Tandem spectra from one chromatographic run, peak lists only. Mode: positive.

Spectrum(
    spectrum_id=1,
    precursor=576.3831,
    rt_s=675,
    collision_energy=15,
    peaks=[(122.9273, 144), (152.8985, 173), (405.2053, 183), (441.0131, 490), (443.1803, 163), (446.2841, 202), (489.1860, 221), (508.2242, 173), (531.2369, 173), (533.2181, 144), (576.3862, 1000)]
)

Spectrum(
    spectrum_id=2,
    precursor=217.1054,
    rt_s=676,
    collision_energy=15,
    peaks=[(102.8862, 417), (109.8671, 750), (127.1011, 750), (130.0625, 500), (134.0700, 432), (141.1022, 467), (148.0887, 1000), (150.1246, 517), (150.8509, 567), (153.0495, 833), (161.1353, 467), (167.1908, 400), (173.1123, 567), (174.1028, 417), (186.1426, 517), (187.2149, 467), (197.1006, 550), (204.1045, 533), (208.8718, 833), (211.9768, 400), (214.2400, 417), (217.1035, 483)]
)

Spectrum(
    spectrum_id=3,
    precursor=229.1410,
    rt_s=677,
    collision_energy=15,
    peaks=[(103.0545, 630), (119.8588, 457), (120.0788, 500), (124.0890, 326), (131.0466, 348), (131.0654, 478), (132.0839, 413), (144.0685, 1000), (146.0713, 413), (147.0931, 391), (148.0843, 457), (150.1304, 478), (154.0699, 326), (158.0867, 674), (160.0885, 348), (171.0691, 522), (174.0953, 673), (187.1110, 587), (189.1097, 435), (190.0979, 326), (217.7612, 652), (229.1394, 460)]
)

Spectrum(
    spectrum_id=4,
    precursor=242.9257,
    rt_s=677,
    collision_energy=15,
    peaks=[(118.9747, 339), (121.0730, 268), (128.1069, 411), (145.0750, 375), (152.0210, 268), (169.0908, 428), (173.1032, 286), (175.0923, 286), (188.0843, 268), (201.0034, 322), (202.1127, 286), (202.1495, 268), (224.0955, 679), (229.1440, 250), (235.7766, 375), (241.0858, 1000)]
)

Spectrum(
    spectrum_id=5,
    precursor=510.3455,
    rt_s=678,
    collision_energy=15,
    peaks=[(109.0744, 124), (172.9632, 124), (182.0595, 86), (227.2012, 260), (233.1413, 124), (240.0071, 92), (243.8457, 103), (254.8605, 103), (270.2421, 86), (312.3574, 130), (325.3864, 168), (330.0027, 189), (334.1467, 173), (361.9400, 108), (386.2834, 97), (430.4838, 124), (444.3267, 141), (444.9281, 146), (445.2680, 103), (450.4400, 103), (475.1262, 184), (510.3499, 1000)]
)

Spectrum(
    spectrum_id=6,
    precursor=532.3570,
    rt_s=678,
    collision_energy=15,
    peaks=[(154.1204, 385), (158.9658, 923), (202.8840, 385), (255.0741, 423), (463.5279, 269), (496.2202, 365), (503.2064, 1000), (519.4153, 923), (530.3325, 289)]
)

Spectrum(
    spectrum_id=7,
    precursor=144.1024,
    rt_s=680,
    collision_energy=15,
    peaks=[(105.9541, 425), (115.0564, 233), (119.0785, 493), (127.0553, 507), (132.0833, 301), (144.0999, 1000)]
)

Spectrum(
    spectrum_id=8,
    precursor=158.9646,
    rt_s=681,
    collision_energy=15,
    peaks=[(104.0378, 529), (127.0064, 513), (130.8479, 563), (144.0564, 1000), (144.0820, 385), (147.0763, 539), (147.0958, 461)]
)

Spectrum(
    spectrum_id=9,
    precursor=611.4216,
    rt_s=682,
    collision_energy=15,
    peaks=[(122.9252, 53), (148.0649, 58), (148.0754, 92), (207.2450, 83), (216.8399, 113), (226.9511, 43), (227.2009, 39), (266.9968, 40), (268.0015, 38), (281.0507, 38), (281.0572, 70), (283.0421, 37), (327.0160, 62), (336.8408, 42), (371.1033, 50), (408.8430, 37), (415.0390, 40), (448.3675, 37), (556.4537, 35), (564.1417, 38), (602.4499, 38), (611.4208, 1000)]
)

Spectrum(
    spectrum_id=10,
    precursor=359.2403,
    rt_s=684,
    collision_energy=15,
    peaks=[(108.0598, 73), (120.1150, 56), (125.0780, 70), (140.8496, 56), (151.8921, 80), (155.9675, 68), (160.1025, 58), (164.0480, 98), (200.7854, 63), (213.0848, 58), (214.2061, 58), (226.8107, 61), (279.6933, 54), (286.7587, 58), (291.7395, 86), (294.8118, 61), (320.3182, 58), (339.7231, 78), (346.0061, 68), (348.0447, 100), (348.3216, 141), (359.2427, 1000)]
)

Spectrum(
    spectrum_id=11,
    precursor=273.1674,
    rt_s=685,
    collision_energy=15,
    peaks=[(109.0792, 74), (132.0812, 87), (141.0676, 101), (146.0938, 69), (157.0996, 147), (160.0766, 69), (177.1066, 92), (178.0824, 78), (181.0902, 161), (185.1247, 120), (213.1407, 276), (214.2215, 124), (216.1355, 152), (219.0758, 77), (228.1765, 212), (241.0787, 87), (254.9114, 147), (256.1859, 101), (260.0221, 156), (260.0819, 110), (273.1656, 1000)]
)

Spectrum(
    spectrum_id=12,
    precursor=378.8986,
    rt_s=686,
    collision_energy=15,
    peaks=[(102.9643, 543), (133.1025, 657), (141.1013, 627), (208.8971, 914), (209.0984, 1000), (213.1201, 571), (215.9754, 429), (218.8624, 654), (245.1154, 486), (284.0110, 571), (325.3075, 971), (334.2806, 400), (369.2362, 800), (370.3920, 771)]
)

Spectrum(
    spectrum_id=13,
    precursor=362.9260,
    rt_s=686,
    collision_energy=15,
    peaks=[(183.1236, 919), (198.9895, 1000), (203.0070, 703), (261.9835, 432), (301.8812, 838), (304.2096, 459)]
)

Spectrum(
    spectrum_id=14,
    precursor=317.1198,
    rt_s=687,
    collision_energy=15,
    peaks=[(178.0275, 369), (184.8913, 197), (202.8576, 367), (218.0935, 295), (228.1730, 184), (228.2435, 381), (260.1768, 295), (262.1621, 209), (268.7567, 418), (274.1379, 172), (303.2788, 307), (317.1239, 1000)]
)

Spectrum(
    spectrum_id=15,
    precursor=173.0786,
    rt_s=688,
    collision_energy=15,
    peaks=[(100.0757, 305), (111.8789, 237), (115.0039, 406), (116.0389, 1000), (117.0488, 848), (117.0555, 237), (122.0801, 525), (133.0748, 441), (133.1702, 678), (137.0963, 288), (144.0241, 339), (144.1817, 458), (146.0945, 254), (150.8301, 424), (151.1284, 322), (154.8465, 678), (156.0823, 932), (159.0932, 559), (159.1035, 627), (161.0982, 339), (166.0994, 254), (168.0731, 831)]
)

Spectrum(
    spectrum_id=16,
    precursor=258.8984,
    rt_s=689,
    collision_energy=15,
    peaks=[(121.0786, 350), (131.0854, 1000), (135.0955, 400), (144.0450, 821), (147.0798, 800), (150.0674, 925), (160.0859, 575), (162.0750, 775), (168.0722, 650), (172.1106, 500), (178.1631, 400), (187.1208, 700), (188.1448, 350), (198.1260, 425), (201.1120, 450), (218.1242, 350), (245.2597, 375)]
)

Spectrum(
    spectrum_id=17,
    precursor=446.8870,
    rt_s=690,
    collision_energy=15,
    peaks=[(106.9514, 481), (112.0188, 426), (159.0120, 444), (174.0058, 1000), (174.9361, 540), (174.9407, 245), (184.8871, 352), (195.9956, 278), (210.9394, 500), (232.8159, 352), (294.8195, 296), (304.7261, 389), (313.1360, 352), (352.2514, 426), (369.2151, 444), (374.7408, 426), (383.9687, 611), (391.7535, 370), (407.2275, 519), (441.0959, 741), (442.7915, 519), (445.3246, 537)]
)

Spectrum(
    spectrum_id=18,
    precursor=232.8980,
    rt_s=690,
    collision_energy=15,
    peaks=[(109.0732, 284), (120.0695, 642), (133.0893, 284), (134.0978, 522), (146.0935, 507), (174.1325, 1000), (179.0700, 400), (185.1101, 343), (193.1422, 254), (200.0699, 328), (207.1531, 328), (216.0977, 224)]
)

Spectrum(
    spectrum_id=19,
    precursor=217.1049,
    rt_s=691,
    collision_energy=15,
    peaks=[(101.9221, 364), (107.1379, 386), (113.0645, 295), (114.8484, 307), (121.0389, 226), (122.0943, 318), (135.1044, 216), (137.9620, 375), (145.0249, 239), (152.0485, 235), (157.0384, 330), (161.1501, 239), (178.1553, 227), (183.0889, 318), (186.0357, 295), (186.0447, 250), (187.1148, 261), (188.1910, 261), (190.1345, 250), (199.0850, 386), (200.0997, 409), (217.1058, 1000)]
)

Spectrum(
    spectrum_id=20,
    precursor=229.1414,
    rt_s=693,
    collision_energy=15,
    peaks=[(116.0481, 305), (118.0675, 305), (123.0795, 501), (132.0808, 610), (152.0417, 522), (157.0763, 305), (164.0954, 718), (174.0809, 762), (174.1292, 414), (176.1023, 501), (187.0867, 610), (189.0177, 326), (190.1161, 544), (190.1307, 479), (198.0910, 370), (212.1088, 501), (213.0780, 413), (213.1114, 479), (213.1474, 522), (215.1308, 784), (229.1451, 1000)]
)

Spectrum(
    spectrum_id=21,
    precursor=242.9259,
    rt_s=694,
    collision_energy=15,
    peaks=[(109.0775, 896), (123.0565, 385), (124.0876, 1000), (149.0905, 641), (160.1150, 820), (163.0924, 769), (174.1052, 667), (231.1060, 564)]
)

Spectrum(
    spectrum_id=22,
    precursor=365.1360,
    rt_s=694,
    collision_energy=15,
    peaks=[(159.1168, 971), (168.0617, 543), (195.0982, 686), (196.0867, 428), (213.0089, 1000)]
)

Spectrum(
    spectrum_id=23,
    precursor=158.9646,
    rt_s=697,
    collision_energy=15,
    peaks=[(120.0790, 1000), (122.0714, 797), (128.0658, 443), (144.0938, 443), (145.0646, 708), (146.0717, 856), (156.0822, 649)]
)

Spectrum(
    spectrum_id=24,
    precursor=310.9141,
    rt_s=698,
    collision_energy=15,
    peaks=[(105.0676, 617), (116.9131, 340), (117.0694, 319), (144.0833, 489), (159.0672, 532), (178.1238, 532), (183.0712, 340), (184.1002, 447), (191.1016, 488), (211.0958, 340), (212.1410, 426), (249.7929, 1000), (255.7298, 511), (270.1270, 447), (281.9312, 319), (292.2286, 425), (296.1488, 575)]
)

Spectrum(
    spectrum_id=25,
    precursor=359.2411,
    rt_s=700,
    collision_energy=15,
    peaks=[(108.0042, 45), (124.0523, 77), (146.1622, 64), (158.0279, 51), (173.8566, 105), (186.0387, 47), (200.0487, 79), (236.2047, 51), (239.0026, 56), (240.2668, 94), (266.8932, 60), (283.3382, 47), (292.0886, 79), (294.8712, 58), (294.8797, 73), (296.7924, 60), (305.7638, 62), (307.2155, 49), (308.9446, 47), (330.7879, 51), (354.3054, 53), (359.2416, 1000)]
)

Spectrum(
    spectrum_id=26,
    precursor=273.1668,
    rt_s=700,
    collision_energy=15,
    peaks=[(108.0822, 165), (123.0912, 219), (145.0785, 261), (148.1553, 219), (153.8073, 209), (164.9206, 177), (188.1206, 522), (202.9210, 198), (214.1352, 167), (214.1624, 146), (220.0880, 261), (229.1114, 282), (236.2970, 167), (246.2209, 188), (250.1235, 209), (253.2683, 250), (255.3176, 146), (273.1669, 1000)]
)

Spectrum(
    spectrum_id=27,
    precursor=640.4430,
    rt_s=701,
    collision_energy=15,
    peaks=[(106.9533, 81), (232.8093, 87), (233.8104, 69), (234.8916, 63), (282.0006, 72), (312.2939, 69), (325.7861, 93), (368.7678, 156), (368.8669, 81), (401.0059, 69), (459.7718, 114), (505.5515, 132), (507.1370, 81), (529.2464, 237), (549.0958, 96), (561.6991, 78), (595.3289, 75), (603.8949, 81), (610.1395, 90), (613.5912, 105), (617.3482, 72), (640.4422, 1000)]
)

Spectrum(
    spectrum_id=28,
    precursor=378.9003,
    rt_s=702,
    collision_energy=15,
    peaks=[(111.9610, 544), (133.1025, 594), (141.0727, 1000), (143.0447, 485), (254.8880, 485), (315.1060, 849), (321.3240, 727), (351.2954, 576)]
)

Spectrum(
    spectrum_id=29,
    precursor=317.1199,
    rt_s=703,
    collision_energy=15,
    peaks=[(105.0709, 763), (123.9062, 237), (135.9279, 356), (155.0704, 322), (182.0361, 780), (187.1342, 373), (247.2250, 356), (288.1311, 288), (313.6760, 271), (317.1212, 1000)]
)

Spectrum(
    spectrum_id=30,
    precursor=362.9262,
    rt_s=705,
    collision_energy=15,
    peaks=[(119.0359, 410), (147.9053, 581), (172.9473, 949), (180.1380, 1000), (192.0999, 410), (209.9849, 692), (210.9366, 487), (227.1991, 718), (231.0952, 487), (232.0957, 385), (233.0260, 410), (260.0114, 615), (269.3087, 667), (314.3151, 385), (316.7452, 974), (321.1472, 718), (323.9998, 590), (344.2287, 487), (346.3690, 487)]
)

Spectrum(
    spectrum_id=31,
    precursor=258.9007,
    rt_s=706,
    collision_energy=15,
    peaks=[(107.0600, 441), (119.0598, 500), (120.0826, 206), (124.0728, 471), (131.0979, 309), (160.0623, 206), (160.1145, 294), (162.0940, 427), (163.1060, 279), (200.1406, 1000), (203.1896, 221), (214.1321, 353), (221.0795, 265)]
)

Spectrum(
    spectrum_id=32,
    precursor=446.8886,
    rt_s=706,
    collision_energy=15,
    peaks=[(106.9425, 829), (106.9510, 805), (121.9784, 342), (174.9374, 927), (184.8482, 683), (185.8852, 342), (203.8970, 585), (226.0826, 610), (239.2797, 463), (244.9417, 585), (296.2101, 780), (299.1056, 1000), (313.1266, 1000), (322.6649, 366), (335.8347, 561), (407.1811, 342)]
)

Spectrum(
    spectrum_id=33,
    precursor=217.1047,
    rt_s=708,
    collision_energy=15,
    peaks=[(100.9228, 537), (101.0041, 425), (102.0679, 426), (115.0556, 370), (124.0874, 389), (131.1758, 537), (137.8335, 518), (152.9343, 370), (157.0756, 407), (171.1549, 407), (173.0012, 426), (175.1008, 1000), (178.1238, 482), (179.9427, 463), (181.8268, 426), (182.0186, 722), (184.1031, 629), (188.2272, 574), (193.0796, 407), (202.0801, 814), (203.0567, 482), (207.1475, 407)]
)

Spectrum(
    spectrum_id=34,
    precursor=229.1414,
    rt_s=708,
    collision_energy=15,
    peaks=[(105.0434, 943), (121.0765, 428), (125.0713, 1000), (136.0770, 657), (145.9370, 571), (151.0977, 571), (152.0602, 428), (157.0694, 457), (161.0912, 571), (173.0846, 428), (174.1294, 543), (177.7972, 770), (185.1037, 914), (190.0042, 971), (190.0998, 853), (197.0452, 428), (201.0499, 571), (202.1075, 657), (213.1131, 628), (217.2608, 457), (229.1379, 428)]
)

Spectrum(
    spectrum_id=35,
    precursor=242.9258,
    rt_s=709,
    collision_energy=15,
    peaks=[(107.0738, 971), (118.0259, 878), (124.0863, 471), (148.0871, 500), (172.1083, 765), (186.0934, 441), (187.0954, 676), (188.1161, 1000), (189.1233, 471), (203.0949, 588), (203.1378, 670), (210.0477, 559), (212.0567, 471), (216.1195, 765), (241.1223, 585)]
)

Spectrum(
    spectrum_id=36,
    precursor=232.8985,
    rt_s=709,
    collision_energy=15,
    peaks=[(105.0703, 317), (106.0684, 1000), (132.0784, 698), (133.0798, 396), (134.0725, 658), (147.0937, 434), (148.1154, 887), (156.0833, 321), (160.0948, 358), (163.1097, 358), (163.1254, 340), (174.1299, 377), (175.1331, 377), (189.1233, 302), (190.0983, 377), (193.1038, 453), (197.1164, 321)]
)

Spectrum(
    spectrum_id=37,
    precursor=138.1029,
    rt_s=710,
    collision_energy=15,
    peaks=[(122.3164, 1000)]
)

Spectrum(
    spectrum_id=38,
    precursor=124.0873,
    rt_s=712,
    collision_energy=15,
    peaks=[(101.0760, 388), (104.0223, 466), (107.0600, 551), (108.0800, 531), (109.9902, 449), (115.0687, 306), (116.9196, 510), (121.8385, 404), (121.8518, 408), (124.0886, 1000)]
)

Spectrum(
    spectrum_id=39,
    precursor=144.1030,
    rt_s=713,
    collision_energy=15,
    peaks=[(103.9571, 393), (120.9640, 209), (124.0741, 291), (129.1559, 200), (130.0656, 518), (132.0569, 127), (144.1037, 1000)]
)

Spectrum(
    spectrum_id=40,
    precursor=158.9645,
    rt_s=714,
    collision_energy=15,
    peaks=[(100.0727, 824), (122.0717, 735), (122.0847, 1000), (143.0702, 1000), (149.1119, 441)]
)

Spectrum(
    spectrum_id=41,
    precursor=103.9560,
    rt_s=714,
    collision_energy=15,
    peaks=[(101.6813, 1000)]
)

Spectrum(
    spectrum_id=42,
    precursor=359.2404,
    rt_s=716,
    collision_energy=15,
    peaks=[(152.9202, 82), (159.1046, 91), (164.0184, 47), (177.1044, 73), (224.0268, 62), (226.9556, 114), (250.8681, 88), (258.7383, 56), (258.8499, 53), (268.7168, 67), (271.9892, 53), (273.1263, 50), (289.2025, 70), (299.1359, 105), (313.1992, 56), (315.1390, 76), (316.7196, 100), (321.1502, 103), (340.3623, 50), (341.3605, 91), (347.8847, 129), (359.2437, 1000)]
)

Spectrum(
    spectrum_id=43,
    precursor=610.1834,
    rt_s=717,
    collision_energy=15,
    peaks=[(147.0649, 220), (207.0358, 99), (221.0852, 621), (222.0835, 87), (250.9701, 86), (267.0000, 654), (268.0021, 92), (269.0038, 117), (281.0485, 379), (281.0537, 468), (282.0528, 230), (283.0507, 116), (326.9668, 107), (355.0681, 1000), (356.0628, 139), (356.0742, 342), (357.0654, 206), (358.0714, 87), (400.9832, 357), (401.9823, 120), (416.0408, 91), (610.1816, 123)]
)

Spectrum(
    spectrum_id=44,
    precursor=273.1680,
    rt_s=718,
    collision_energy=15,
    peaks=[(146.0725, 736), (160.0969, 434), (173.0728, 642), (200.1208, 283), (201.1046, 283), (203.0750, 283), (215.9717, 302), (218.1242, 491), (229.1457, 566), (235.1236, 831), (246.0356, 491), (253.8616, 302), (257.1394, 1000), (258.2223, 680), (259.1487, 302)]
)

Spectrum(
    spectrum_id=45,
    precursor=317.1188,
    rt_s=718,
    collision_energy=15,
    peaks=[(103.8860, 188), (106.0620, 149), (112.8984, 327), (165.0515, 149), (175.1032, 197), (184.0857, 188), (184.8913, 257), (184.9796, 366), (209.1193, 307), (252.0662, 218), (253.1453, 149), (264.1188, 188), (271.1486, 396), (274.2213, 178), (276.1970, 188), (289.1502, 188), (317.1234, 1000)]
)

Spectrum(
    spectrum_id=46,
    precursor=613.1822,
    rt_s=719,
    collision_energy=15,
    peaks=[(221.0854, 316), (222.0814, 161), (223.0812, 361), (245.7509, 158), (250.2527, 178), (266.9968, 253), (267.0027, 258), (268.0001, 240), (268.9987, 460), (281.0528, 334), (283.0441, 179), (283.0521, 198), (285.0123, 167), (347.8846, 209), (355.0703, 320), (356.0683, 414), (357.0678, 1000), (358.0677, 501), (359.0594, 196), (402.9904, 163), (491.0504, 169), (565.7832, 217)]
)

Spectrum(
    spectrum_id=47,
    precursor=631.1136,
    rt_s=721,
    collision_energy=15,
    peaks=[(137.0115, 34), (158.9658, 22), (212.9004, 21), (226.9516, 76), (232.8144, 20), (236.8082, 22), (242.9244, 55), (282.8454, 28), (294.9433, 36), (323.3444, 21), (326.1336, 27), (375.1937, 31), (407.0380, 41), (431.2558, 21), (480.7924, 27), (503.2751, 32), (530.2778, 22), (560.5446, 29), (572.5114, 22), (615.7635, 36), (621.1993, 41), (631.1109, 1000)]
)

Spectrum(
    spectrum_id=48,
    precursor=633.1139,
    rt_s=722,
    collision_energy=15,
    peaks=[(149.0229, 162), (158.9619, 107), (178.0246, 83), (184.9790, 97), (226.9540, 278), (232.8978, 121), (296.9022, 158), (315.0354, 107), (350.0715, 88), (357.2857, 158), (373.1198, 121), (390.7937, 121), (393.2061, 125), (415.1021, 93), (416.0779, 102), (421.0216, 241), (428.0702, 125), (429.2964, 121), (527.9981, 190), (601.3015, 135), (626.6176, 111), (633.1117, 1000)]
)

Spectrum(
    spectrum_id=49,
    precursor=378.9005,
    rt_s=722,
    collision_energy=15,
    peaks=[(143.1670, 714), (170.9462, 400), (230.1352, 1000), (317.1745, 600), (336.0631, 483), (339.1549, 457)]
)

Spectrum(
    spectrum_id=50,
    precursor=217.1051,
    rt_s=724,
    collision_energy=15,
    peaks=[(110.1231, 608), (115.0461, 392), (122.9458, 385), (124.9141, 586), (129.0689, 353), (137.9435, 373), (138.1777, 448), (139.1846, 490), (147.1069, 529), (150.1171, 431), (151.1522, 412), (154.1127, 1000), (158.0986, 608), (168.8140, 392), (172.0184, 510), (174.1125, 353), (175.1262, 510), (197.0390, 412), (203.0785, 353), (203.8080, 588), (208.7825, 373), (212.1790, 373)]
)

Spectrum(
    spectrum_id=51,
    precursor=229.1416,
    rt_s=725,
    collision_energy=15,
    peaks=[(109.0777, 323), (134.0614, 408), (136.0870, 323), (144.9834, 340), (146.0690, 491), (148.0857, 1000), (148.0911, 382), (149.0894, 323), (152.0565, 255), (158.0976, 323), (159.0997, 323), (169.0307, 340), (169.0535, 544), (171.1033, 304), (174.1285, 663), (185.0830, 306), (190.0901, 493), (211.0568, 374), (214.1186, 289), (216.1215, 612), (229.1387, 963), (229.1455, 414)]
)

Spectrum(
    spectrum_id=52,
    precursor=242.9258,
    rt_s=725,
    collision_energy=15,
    peaks=[(124.0827, 489), (127.0348, 578), (134.0704, 333), (144.0685, 378), (145.0775, 400), (148.0919, 622), (150.1022, 311), (158.0983, 689), (161.1138, 422), (167.0764, 645), (172.0878, 956), (186.0804, 422), (186.0947, 333), (188.1184, 489), (195.1818, 533), (202.1290, 1000), (203.1159, 511), (205.1445, 467)]
)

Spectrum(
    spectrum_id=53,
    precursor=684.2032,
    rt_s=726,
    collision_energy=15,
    peaks=[(147.0672, 177), (149.0457, 151), (207.0324, 589), (208.0333, 158), (221.0847, 689), (225.0435, 179), (267.0003, 304), (281.0514, 327), (282.0508, 134), (324.9864, 273), (341.0176, 1000), (341.7132, 144), (342.0186, 325), (343.0100, 170), (343.0186, 200), (355.0713, 600), (356.0720, 225), (400.9850, 197), (401.9852, 171), (429.0900, 676), (430.0848, 242), (431.0889, 303)]
)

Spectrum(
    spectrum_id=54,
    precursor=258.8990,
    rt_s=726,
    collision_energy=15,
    peaks=[(115.0533, 543), (134.0995, 1000), (154.0673, 829), (160.1125, 600), (168.0818, 428), (180.1215, 571), (189.9113, 914), (198.1073, 628), (228.1776, 686)]
)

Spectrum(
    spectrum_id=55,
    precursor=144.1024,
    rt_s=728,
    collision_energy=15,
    peaks=[(103.9576, 641), (127.2283, 641), (131.0654, 795), (144.1047, 1000)]
)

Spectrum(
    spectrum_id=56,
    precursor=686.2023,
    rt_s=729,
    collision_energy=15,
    peaks=[(147.0663, 355), (149.0654, 132), (207.0317, 283), (221.0854, 307), (222.0854, 150), (266.9958, 325), (268.9970, 191), (281.0502, 203), (282.0460, 191), (324.9933, 174), (325.9834, 149), (326.9844, 243), (341.0181, 1000), (342.0153, 492), (342.0302, 149), (343.0128, 286), (343.0203, 162), (430.0879, 604), (431.0794, 323), (431.0917, 150), (686.1996, 135), (686.2092, 212)]
)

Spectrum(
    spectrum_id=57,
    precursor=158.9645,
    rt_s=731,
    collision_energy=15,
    peaks=[(119.0758, 759), (120.0829, 586), (128.0605, 552), (143.0720, 793), (147.1036, 1000)]
)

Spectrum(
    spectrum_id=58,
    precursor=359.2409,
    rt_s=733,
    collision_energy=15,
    peaks=[(170.9436, 53), (175.9858, 53), (176.2101, 35), (178.9740, 112), (182.0704, 58), (191.0651, 56), (201.0707, 102), (232.0969, 44), (237.8308, 84), (248.7425, 58), (258.2205, 77), (261.1333, 70), (268.2980, 63), (268.3055, 40), (320.1971, 56), (327.1565, 42), (330.8788, 49), (341.0051, 47), (341.8483, 58), (344.7347, 60), (354.7455, 56), (359.2383, 1000)]
)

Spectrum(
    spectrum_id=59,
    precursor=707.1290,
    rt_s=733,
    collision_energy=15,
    peaks=[(144.9315, 277), (160.9029, 266), (166.9596, 289), (176.9966, 508), (192.1386, 243), (197.8564, 243), (200.9123, 335), (208.0945, 370), (389.1703, 266), (401.0168, 416), (419.7818, 243), (441.1102, 682), (445.9470, 243), (465.8080, 254), (506.6885, 266), (591.1944, 243), (618.3208, 254), (621.2753, 404), (632.4634, 358), (632.8282, 277), (657.9501, 312), (707.1296, 1000)]
)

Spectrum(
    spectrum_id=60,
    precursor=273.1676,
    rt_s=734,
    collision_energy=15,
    peaks=[(128.0629, 163), (149.0797, 109), (149.1225, 102), (156.0549, 169), (158.0934, 116), (178.1615, 177), (188.1078, 245), (191.1046, 163), (192.0284, 129), (198.1045, 197), (215.1362, 116), (216.1040, 231), (218.0731, 143), (254.1896, 143), (273.1661, 1000)]
)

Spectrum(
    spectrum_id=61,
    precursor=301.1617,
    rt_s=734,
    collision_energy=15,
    peaks=[(119.0616, 478), (120.0800, 1000), (158.1095, 267), (174.1039, 222), (176.1225, 355), (212.2377, 167), (216.1504, 211), (217.1070, 244), (240.2328, 167), (241.2376, 389), (258.9089, 478)]
)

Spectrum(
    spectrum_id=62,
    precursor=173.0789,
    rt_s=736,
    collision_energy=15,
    peaks=[(102.0214, 840), (104.0490, 463), (106.0810, 445), (109.1072, 578), (117.0567, 529), (118.0500, 667), (122.1015, 556), (123.1519, 529), (125.9790, 601), (133.0570, 667), (133.0773, 509), (133.1166, 912), (141.0139, 734), (144.0815, 934), (145.8888, 912), (147.1036, 1000), (150.0767, 595), (155.1550, 912), (160.0968, 556), (160.1135, 555), (161.0812, 845), (162.0746, 778)]
)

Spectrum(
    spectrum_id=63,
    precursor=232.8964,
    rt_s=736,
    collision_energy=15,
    peaks=[(102.0487, 378), (105.0733, 333), (110.0773, 467), (123.0793, 645), (129.0706, 733), (131.0782, 1000), (142.0815, 645), (144.0791, 489), (150.1008, 400), (161.0914, 511), (171.0914, 422), (172.0983, 311), (174.1270, 689), (188.1087, 311), (188.1456, 533), (208.9113, 311), (221.9463, 889), (222.0729, 400)]
)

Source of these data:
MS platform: Waters SYNAPT G2-S
